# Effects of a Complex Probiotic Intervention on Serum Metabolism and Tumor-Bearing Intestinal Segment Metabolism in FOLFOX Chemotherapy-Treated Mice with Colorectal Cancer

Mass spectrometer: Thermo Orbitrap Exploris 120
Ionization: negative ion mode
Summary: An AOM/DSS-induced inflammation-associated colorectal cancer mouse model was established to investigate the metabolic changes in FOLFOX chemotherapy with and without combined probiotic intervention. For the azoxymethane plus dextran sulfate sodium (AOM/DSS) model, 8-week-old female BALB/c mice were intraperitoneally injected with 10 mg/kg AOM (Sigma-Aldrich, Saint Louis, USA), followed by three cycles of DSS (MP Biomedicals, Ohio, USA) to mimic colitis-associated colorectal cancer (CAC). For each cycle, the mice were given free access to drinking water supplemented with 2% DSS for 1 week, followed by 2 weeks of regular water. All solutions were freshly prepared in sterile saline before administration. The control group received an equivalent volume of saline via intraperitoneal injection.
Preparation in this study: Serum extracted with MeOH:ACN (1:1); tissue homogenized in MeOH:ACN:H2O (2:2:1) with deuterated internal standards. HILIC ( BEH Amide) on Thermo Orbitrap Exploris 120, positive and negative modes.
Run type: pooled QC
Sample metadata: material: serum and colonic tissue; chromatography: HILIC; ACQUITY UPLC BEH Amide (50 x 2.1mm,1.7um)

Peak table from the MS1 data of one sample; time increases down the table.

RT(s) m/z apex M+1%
136 207.050 3.9e4 -
136 395.099 3.7e4 -
136 610.334 3.7e4 -
136 371.048 3.6e4 -
136 171.946 3.3e4 -
136 189.112 3.2e4 -
136 385.997 3.1e4 -
136 115.076 3.1e4 -
136 569.363 3.1e4 -
136 523.253 2.7e4 -
136 669.083 2.6e4 -
136 748.566 2.5e4 -
137 328.039 7.9e5 9
137 269.066 3.9e5 15
137 344.012 1.7e5 -
137 188.092 1.4e5 -
137 316.994 5.1e4 -
137 265.043 5.0e4 -
137 142.975 4.7e4 -
137 302.098 4.7e4 -
137 303.017 4.1e4 -
137 401.971 3.8e4 -
137 325.065 3.3e4 -
137 130.014 2.7e4 -
137 274.061 2.6e4 -
138 211.946 9.0e4 -
138 210.949 7.5e4 -
138 249.185 6.8e4 -
138 697.355 5.5e4 -
138 393.263 8.0e4 -
138 192.855 5.6e4 -
138 255.046 4.9e4 -
138 186.863 2.6e4 -
138 308.088 2.3e4 -
139 271.191 8.4e4 -
139 346.140 5.2e4 -
140 357.213 1.8e5 -
140 307.154 1.1e5 -
140 843.656 7.0e4 -
140 263.165 6.3e4 -
140 309.170 4.3e4 -
141 216.980 2.3e5 -
141 145.014 1.5e5 -
141 194.045 5.0e4 -
141 274.104 5.0e4 -
141 137.024 4.9e4 -
141 220.064 4.5e4 -
141 357.135 3.4e4 -
142 277.073 2.6e5 9
142 252.978 9.1e4 -
142 353.929 7.2e4 -
142 410.200 6.9e4 -
142 268.952 6.3e4 -
142 315.974 5.8e4 -
142 276.077 5.6e4 -
142 212.111 3.6e4 -
142 182.031 2.9e4 -
142 165.019 2.7e4 -
142 246.096 2.5e4 -
142 151.039 2.4e4 -
142 269.175 3.5e5 15
142 267.159 8.8e4 -
142 617.272 6.0e4 -
142 227.103 4.0e4 -
142 345.137 3.4e4 -
142 337.955 3.2e4 -
142 438.907 2.9e4 -
143 141.016 1.5e6 -
143 109.040 3.1e5 -
143 686.329 9.5e4 -
143 223.170 5.9e4 -
143 261.124 4.3e4 -
143 412.216 3.6e4 -
143 118.014 2.5e4 -
144 662.329 7.3e4 46
145 257.175 2.6e5 15
145 295.154 5.5e4 -
145 364.212 4.9e4 -
145 224.803 2.7e4 -
145 283.077 1.5e6 8
145 215.032 8.5e5 8
145 188.082 7.0e5 10
145 242.051 5.9e5 7
145 256.058 5.2e5 9
145 132.867 2.7e5 -
145 134.865 1.8e5 -
145 251.078 7.2e4 -
145 638.330 6.4e4 -
145 186.077 4.9e4 -
145 89.028 4.3e4 -
145 220.082 4.2e4 -
145 192.958 3.2e4 -
145 199.804 2.7e4 -
146 386.200 2.2e5 23
146 614.330 4.5e4 -
147 285.093 2.8e5 -
147 258.074 1.2e5 -
147 525.033 1.0e5 -
147 222.098 5.2e4 -
147 175.097 4.7e4 -
